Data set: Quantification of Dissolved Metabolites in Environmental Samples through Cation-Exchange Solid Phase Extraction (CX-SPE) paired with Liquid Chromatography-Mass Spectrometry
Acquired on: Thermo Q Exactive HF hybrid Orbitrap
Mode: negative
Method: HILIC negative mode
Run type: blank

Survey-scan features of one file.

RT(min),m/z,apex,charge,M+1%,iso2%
18.32,114.935,9.3e4,-,-,-
18.34,116.024,2.4e5,-,-,-
18.34,76.981,4.2e4,-,-,-
18.34,176.065,3.9e4,-,-,-
18.34,145.040,3.7e4,-,-,-
18.34,195.052,3.5e4,-,-,-
18.34,212.236,3.5e4,-,-,-
18.34,186.067,3.4e4,-,-,-
18.36,61.017,2.2e5,-,-,-
18.39,107.037,9.0e4,-,-,-
18.39,124.059,3.9e4,-,-,-
18.39,194.057,3.8e4,-,-,-
18.42,251.948,3.9e4,-,-,-
18.44,61.001,1.9e5,-,-,-
18.44,114.935,7.3e4,-,-,-
18.44,227.025,4.9e4,-,-,-
18.45,214.081,2.2e5,-,-,-
18.45,61.036,6.7e4,-,-,-
18.45,136.948,6.4e4,-,-,-
18.45,218.105,5.6e4,-,-,-
18.45,93.019,4.4e4,-,-,-
18.45,180.041,4.1e4,-,-,-
18.45,167.836,4.1e4,-,-,-
18.45,234.100,3.5e4,-,-,-
18.45,103.029,3.4e4,-,-,-
18.47,190.081,3.9e4,-,-,-
18.47,178.073,3.8e4,-,-,-
18.49,96.044,4.1e4,-,-,-
18.52,246.100,5.0e4,-,-,-
18.52,187.081,4.1e4,-,-,-
18.52,68.024,4.0e4,-,-,-
18.52,93.019,3.8e4,-,-,-
18.52,135.035,3.5e4,-,-,-
18.52,211.063,3.5e4,-,-,-
18.52,158.016,3.4e4,-,-,-
18.54,119.035,3.8e4,-,-,-
18.55,61.017,1.4e5,-,-,-
18.55,99.055,8.4e4,-,-,-
18.55,157.011,7.2e4,-,-,-
18.55,160.964,4.8e4,-,-,-
18.55,123.038,4.8e4,-,-,-
18.55,116.934,4.7e4,-,-,-
18.55,152.082,4.6e4,-,-,-
18.55,137.071,4.5e4,-,-,-
18.55,187.098,4.1e4,-,-,-
18.55,188.065,3.9e4,-,-,-
18.55,143.071,3.8e4,-,-,-
18.55,138.987,3.7e4,-,-,-
18.57,96.019,3.7e4,-,-,-
18.58,61.017,2.6e5,-,-,-
18.58,92.013,3.7e4,-,-,-
18.60,114.935,7.8e4,-,-,-
18.60,227.027,5.5e4,-,-,-
18.62,61.005,4.2e4,-,-,-
18.63,61.998,7.1e4,-,-,-
18.65,134.985,9.3e4,-,-,-
18.65,102.019,3.9e4,-,-,-
18.65,93.019,3.8e4,-,-,-
18.65,228.051,3.5e4,-,-,-
18.67,141.000,1.3e5,-,-,-
18.67,101.060,1.2e5,-,-,-
18.67,212.131,7.2e4,-,-,-
18.67,61.027,6.4e4,-,-,-
18.67,125.899,4.2e4,-,-,-
18.68,258.922,3.9e4,-,-,-
18.70,214.080,2.4e5,-,-,-
18.70,61.116,1.3e5,-,-,-
18.70,99.008,3.4e4,-,-,-
18.71,144.056,2.4e5,-,-,-
18.71,84.019,1.3e5,-,-,-
18.71,138.030,1.2e5,-,-,-
18.71,117.020,9.8e4,-,-,-
18.71,234.100,5.7e4,-,-,-
18.71,206.068,5.3e4,-,-,-
18.71,146.047,5.1e4,-,-,-
18.71,144.020,4.8e4,-,-,-
18.71,139.062,4.6e4,-,-,-
18.71,267.101,4.6e4,-,-,-
18.71,253.085,4.4e4,-,-,-
18.71,251.105,4.4e4,-,-,-
18.71,259.095,4.3e4,-,-,-
18.71,223.073,4.0e4,-,-,-
18.71,176.065,3.8e4,-,-,-
18.71,188.082,3.7e4,-,-,-
18.71,201.089,3.6e4,-,-,-
18.71,258.100,3.6e4,-,-,-
18.71,231.088,3.5e4,-,-,-
18.71,195.052,3.4e4,-,-,-
18.73,114.935,7.3e4,-,-,-
18.73,158.016,4.4e4,-,-,-
18.73,169.834,4.0e4,-,-,-
18.73,181.052,3.7e4,-,-,-
18.75,244.906,4.3e4,-,-,-
18.78,114.935,1.1e5,-,-,-
18.78,206.163,4.2e4,-,-,-
18.81,214.081,2.1e5,-,-,-
18.81,61.009,3.6e4,-,-,-
18.83,112.014,4.1e4,-,-,-
18.86,125.899,6.1e4,-,-,-
18.86,153.066,4.3e4,-,-,-
18.88,172.062,2.6e5,-,-,-
18.88,183.067,1.3e5,-,-,-
18.88,61.116,1.3e5,-,-,-
18.88,199.062,1.1e5,-,-,-
18.88,61.027,8.5e4,-,-,-
18.88,215.094,7.6e4,-,-,-
18.88,182.047,7.3e4,-,-,-
18.88,230.068,6.5e4,-,-,-
18.88,257.116,5.5e4,-,-,-
18.88,131.061,5.2e4,-,-,-
18.88,282.111,4.4e4,-,-,-
18.88,221.068,4.2e4,-,-,-
18.88,195.067,4.1e4,-,-,-
18.88,222.078,3.8e4,-,-,-
18.88,231.089,3.6e4,-,-,-
18.88,206.068,3.5e4,-,-,-
18.88,215.057,3.5e4,-,-,-
18.89,123.067,4.6e4,-,-,-
18.89,103.029,3.4e4,-,-,-
18.96,156.943,4.0e4,-,-,-
18.99,155.946,3.8e4,-,-,-
19.01,174.966,3.5e4,-,-,-
19.02,199.073,6.5e4,-,-,-
19.02,187.098,4.4e4,-,-,-
19.02,186.067,3.8e4,-,-,-
19.04,196.062,9.5e4,-,-,-
19.04,139.014,3.9e4,-,-,-
19.04,258.100,3.8e4,-,-,-
19.04,339.200,3.6e4,-,-,-
19.06,93.028,3.8e4,-,-,-
19.06,93.019,3.5e4,-,-,-
19.07,114.935,8.7e4,-,-,-
19.07,231.100,3.7e4,-,-,-
19.09,61.001,2.7e5,-,-,-
19.09,61.116,1.5e5,-,-,-
19.09,346.872,3.8e4,-,-,-
19.09,61.010,3.6e4,-,-,-
19.12,155.959,4.2e4,-,-,-
19.15,116.034,5.9e4,-,-,-
19.17,328.926,1.3e5,-,-,-
19.17,259.096,3.6e4,-,-,-
19.19,187.073,4.4e4,-,-,-
19.19,414.846,4.1e4,-,-,-
19.19,269.116,3.6e4,-,-,-
19.19,189.089,3.4e4,-,-,-
19.20,214.081,2.4e5,-,-,-
19.20,61.116,1.2e5,-,-,-
19.20,170.996,4.1e4,-,-,-
19.22,239.105,7.1e4,-,-,-
19.22,139.062,5.7e4,-,-,-
19.22,174.042,4.3e4,-,-,-
19.24,114.935,7.9e4,-,-,-
19.25,157.011,6.3e4,-,-,-
19.25,227.029,4.0e4,-,-,-
19.30,125.899,5.6e4,-,-,-
19.30,188.046,3.6e4,-,-,-
19.32,61.027,8.8e4,-,-,-
19.32,227.025,5.8e4,-,-,-
19.33,61.028,4.4e4,-,-,-
19.33,120.032,3.5e4,-,-,-
19.35,158.016,4.7e4,-,-,-
19.37,74.993,2.7e5,-,-,-
19.37,141.000,1.4e5,-,-,-
19.38,61.116,1.6e5,-,-,-
19.40,232.924,3.4e4,-,-,-
19.40,84.990,3.4e4,-,-,-
19.41,99.008,3.5e4,-,-,-
19.43,157.086,3.8e4,-,-,-
19.45,61.001,2.1e5,-,-,-
19.46,141.000,1.3e5,-,-,-
19.48,376.861,7.1e4,-,-,-
19.48,79.956,3.7e4,-,-,-
19.48,416.842,3.6e4,-,-,-
19.48,188.082,3.4e4,-,-,-
19.49,154.972,9.2e4,-,-,-
19.49,114.935,9.1e4,-,-,-
19.49,173.969,4.2e4,-,-,-
19.49,392.864,3.4e4,-,-,-
19.51,252.945,3.5e4,-,-,-
19.53,133.059,1.4e5,-,-,-
19.53,201.089,4.5e4,-,-,-
19.54,117.020,1.2e5,-,-,-
19.54,124.014,5.5e4,-,-,-
19.54,107.060,3.7e4,-,-,-
19.56,314.887,8.8e4,-,-,-
19.59,231.089,4.3e4,-,-,-
19.59,85.003,3.8e4,-,-,-
19.59,179.093,3.6e4,-,-,-
19.63,61.027,7.0e4,-,-,-
19.64,61.116,1.7e5,-,-,-
19.64,211.074,7.9e4,-,-,-
19.64,212.132,6.9e4,-,-,-
19.64,124.059,3.7e4,-,-,-
19.66,214.081,2.6e5,1,9,-
19.66,93.028,4.5e4,-,-,-
19.66,232.925,3.9e4,-,-,-
19.66,217.084,3.9e4,-,-,-
19.66,187.098,3.8e4,-,-,-
19.67,153.030,7.3e4,-,-,-
19.67,93.020,5.8e4,-,-,-
19.67,68.024,4.8e4,-,-,-
19.67,96.032,4.2e4,-,-,-
19.69,127.050,1.8e5,-,-,-
19.69,146.046,5.3e4,-,-,-
19.69,66.017,4.2e4,-,-,-
19.69,148.070,3.8e4,-,-,-
19.69,244.906,3.5e4,-,-,-
19.71,114.935,7.3e4,-,-,-
19.72,334.897,9.5e4,-,-,-
19.72,100.003,8.7e4,-,-,-
19.72,61.036,8.0e4,-,-,-
19.72,76.981,5.4e4,-,-,-
19.72,163.070,3.9e4,-,-,-
19.74,96.056,2.3e5,-,-,-
19.74,108.039,1.5e5,-,-,-
19.74,200.057,1.2e5,-,-,-
19.74,162.078,1.1e5,-,-,-
19.74,143.036,1.1e5,-,-,-
19.74,225.089,1.1e5,-,-,-
19.74,135.067,1.1e5,-,-,-
19.74,230.105,1.1e5,-,-,-
19.74,115.029,1.1e5,-,-,-
19.74,159.031,9.9e4,-,-,-
19.74,158.072,9.7e4,-,-,-
19.74,226.074,9.5e4,-,-,-
19.74,176.057,8.2e4,-,-,-
19.74,240.089,8.2e4,-,-,-
19.74,155.036,7.9e4,-,-,-
19.74,131.061,6.7e4,-,-,-
19.74,257.116,6.1e4,-,-,-
19.74,227.105,5.8e4,-,-,-
19.74,144.020,5.6e4,-,-,-
19.74,227.026,5.4e4,-,-,-
19.74,258.100,5.2e4,-,-,-
19.74,123.067,5.2e4,-,-,-
19.74,227.068,4.8e4,-,-,-
19.74,251.106,4.8e4,-,-,-
19.74,170.072,4.6e4,-,-,-
19.74,224.094,4.6e4,-,-,-
19.74,231.089,4.4e4,-,-,-
19.74,254.105,4.2e4,-,-,-
19.74,267.100,4.0e4,-,-,-
19.74,102.019,4.0e4,-,-,-
19.74,192.089,3.9e4,-,-,-
19.74,134.054,3.8e4,-,-,-
19.74,118.004,3.5e4,-,-,-
19.76,200.094,1.1e5,-,-,-
19.76,117.020,1.0e5,-,-,-
19.76,218.105,6.1e4,-,-,-
19.76,158.055,4.8e4,-,-,-
19.76,119.048,3.9e4,-,-,-
19.76,142.061,3.9e4,-,-,-
19.76,103.029,3.7e4,-,-,-
19.77,82.960,3.8e4,-,-,-
19.77,195.088,3.7e4,-,-,-
19.77,149.071,3.6e4,-,-,-
19.79,185.083,1.3e5,-,-,-
19.79,212.019,7.7e4,-,-,-
19.79,209.068,3.9e4,-,-,-
19.79,110.071,3.6e4,-,-,-
19.80,61.017,2.5e5,-,-,-
19.80,212.235,5.2e4,-,-,-
19.82,211.912,7.6e4,-,-,-
19.82,188.046,3.6e4,-,-,-
19.84,212.132,7.2e4,-,-,-
19.84,215.068,4.9e4,-,-,-
19.84,190.081,4.2e4,-,-,-
19.84,339.201,3.5e4,-,-,-
19.85,157.011,8.8e4,-,-,-
19.87,61.003,6.0e4,-,-,-
19.89,114.935,8.9e4,-,-,-
19.89,187.073,4.4e4,-,-,-
19.89,229.073,3.5e4,-,-,-
19.90,246.930,7.3e4,-,-,-
19.90,125.071,5.3e4,-,-,-
19.90,194.057,4.8e4,-,-,-
19.90,259.095,3.6e4,-,-,-
19.90,271.095,3.6e4,-,-,-
19.92,89.013,2.0e5,-,-,-
19.92,165.078,1.4e5,-,-,-
19.92,98.035,1.4e5,-,-,-
19.92,119.061,1.3e5,-,-,-
19.92,61.018,1.2e5,-,-,-
19.92,117.020,9.7e4,-,-,-
19.92,119.035,6.2e4,-,-,-
19.92,253.085,5.6e4,-,-,-
19.92,174.042,4.3e4,-,-,-
19.92,139.014,4.2e4,-,-,-
19.93,179.093,5.0e4,-,-,-
19.93,110.037,3.7e4,-,-,-
19.97,139.006,5.4e4,-,-,-
19.98,392.864,3.5e4,-,-,-
20.00,171.031,3.5e4,-,-,-
20.00,169.061,3.5e4,-,-,-
20.01,191.057,1.7e5,-,-,-
20.01,142.040,1.3e5,-,-,-
20.01,241.085,6.9e4,-,-,-
20.01,146.046,6.7e4,-,-,-
20.01,145.040,4.7e4,-,-,-
20.01,190.081,4.3e4,-,-,-
20.01,181.052,3.9e4,-,-,-
20.03,147.056,7.3e4,-,-,-
20.03,269.116,5.4e4,-,-,-
20.03,174.042,4.3e4,-,-,-
20.03,273.111,4.2e4,-,-,-
20.03,209.068,3.5e4,-,-,-
20.05,117.020,8.7e4,-,-,-
20.05,218.068,7.7e4,-,-,-
20.05,134.864,5.7e4,-,-,-
20.05,276.901,5.3e4,-,-,-
20.05,197.083,4.9e4,-,-,-
20.05,221.068,4.3e4,-,-,-
20.05,96.987,4.1e4,-,-,-
20.05,83.032,4.0e4,-,-,-
20.05,99.008,3.7e4,-,-,-
20.05,107.060,3.5e4,-,-,-
20.06,436.829,3.8e4,-,-,-
20.06,206.046,3.8e4,-,-,-
20.08,195.067,3.6e4,-,-,-
20.08,61.010,3.5e4,-,-,-
20.11,61.002,2.2e5,-,-,-
20.13,400.869,5.2e4,-,-,-
20.16,141.000,1.5e5,-,-,-
20.16,115.075,1.3e5,-,-,-
20.18,129.091,7.7e4,-,-,-
20.19,392.864,3.6e4,-,-,-
20.21,254.919,1.3e5,-,-,-
20.23,61.017,2.4e5,-,-,-
20.23,91.021,1.2e5,-,-,-
20.23,206.163,4.0e4,-,-,-
20.26,129.045,3.5e4,-,-,-
20.26,113.023,3.5e4,-,-,-
20.28,244.906,4.2e4,-,-,-
20.28,253.085,4.1e4,-,-,-
20.28,82.960,3.9e4,-,-,-
20.29,128.046,4.3e4,-,-,-
20.31,156.056,1.1e5,-,-,-
20.31,101.035,9.4e4,-,-,-
20.31,176.941,6.8e4,-,-,-
20.31,125.899,5.3e4,-,-,-
20.32,198.078,2.1e5,-,-,-
20.32,108.056,1.9e5,-,-,-
20.32,228.089,1.7e5,-,-,-
20.32,160.062,1.4e5,-,-,-
20.32,204.089,1.2e5,-,-,-
20.32,174.078,1.1e5,-,-,-
20.32,229.084,9.1e4,-,-,-
20.32,114.935,8.5e4,-,-,-
20.32,147.019,8.4e4,-,-,-
20.32,241.085,8.1e4,-,-,-
20.32,206.068,7.1e4,-,-,-
20.32,188.094,7.0e4,-,-,-
20.32,178.073,5.3e4,-,-,-
20.32,234.100,5.3e4,-,-,-
20.32,221.068,4.9e4,-,-,-
20.32,158.055,4.8e4,-,-,-
20.32,68.024,4.6e4,-,-,-
20.32,282.111,4.5e4,-,-,-
20.32,69.016,4.5e4,-,-,-
20.32,148.070,3.8e4,-,-,-
20.32,264.101,3.8e4,-,-,-
20.32,165.030,3.4e4,-,-,-
20.32,126.066,3.4e4,-,-,-
20.34,61.116,1.6e5,-,-,-
20.34,252.101,4.6e4,-,-,-
20.34,215.057,4.3e4,-,-,-
20.34,66.017,4.2e4,-,-,-
20.34,227.069,4.1e4,-,-,-
20.34,229.073,3.8e4,-,-,-
20.34,174.030,3.8e4,-,-,-
20.36,92.049,2.4e5,-,-,-
20.36,137.940,2.1e5,-,-,-
20.36,156.939,4.2e4,-,-,-
20.37,157.011,6.8e4,-,-,-
20.37,212.236,5.1e4,-,-,-
20.37,134.054,3.8e4,-,-,-
20.37,157.086,3.8e4,-,-,-
20.37,133.013,3.6e4,-,-,-
20.39,109.941,1.0e5,-,-,-
20.39,146.965,3.7e4,-,-,-
20.39,146.046,3.6e4,-,-,-
20.41,164.082,1.2e5,-,-,-
20.41,139.937,4.2e4,-,-,-
20.41,238.109,4.1e4,-,-,-
20.41,125.054,3.8e4,-,-,-
20.41,187.081,3.8e4,-,-,-
20.41,103.039,3.7e4,-,-,-
20.41,145.040,3.6e4,-,-,-
20.41,222.078,3.4e4,-,-,-
20.42,61.002,1.2e5,-,-,-
20.42,212.017,6.6e4,-,-,-
20.44,141.000,1.5e5,-,-,-
20.44,61.017,1.3e5,-,-,-
20.45,96.032,3.7e4,-,-,-
20.45,109.003,3.5e4,-,-,-
20.45,111.937,3.5e4,-,-,-
20.49,131.043,5.7e4,-,-,-
20.49,93.019,4.5e4,-,-,-
20.49,149.083,4.4e4,-,-,-
20.49,258.100,3.7e4,-,-,-
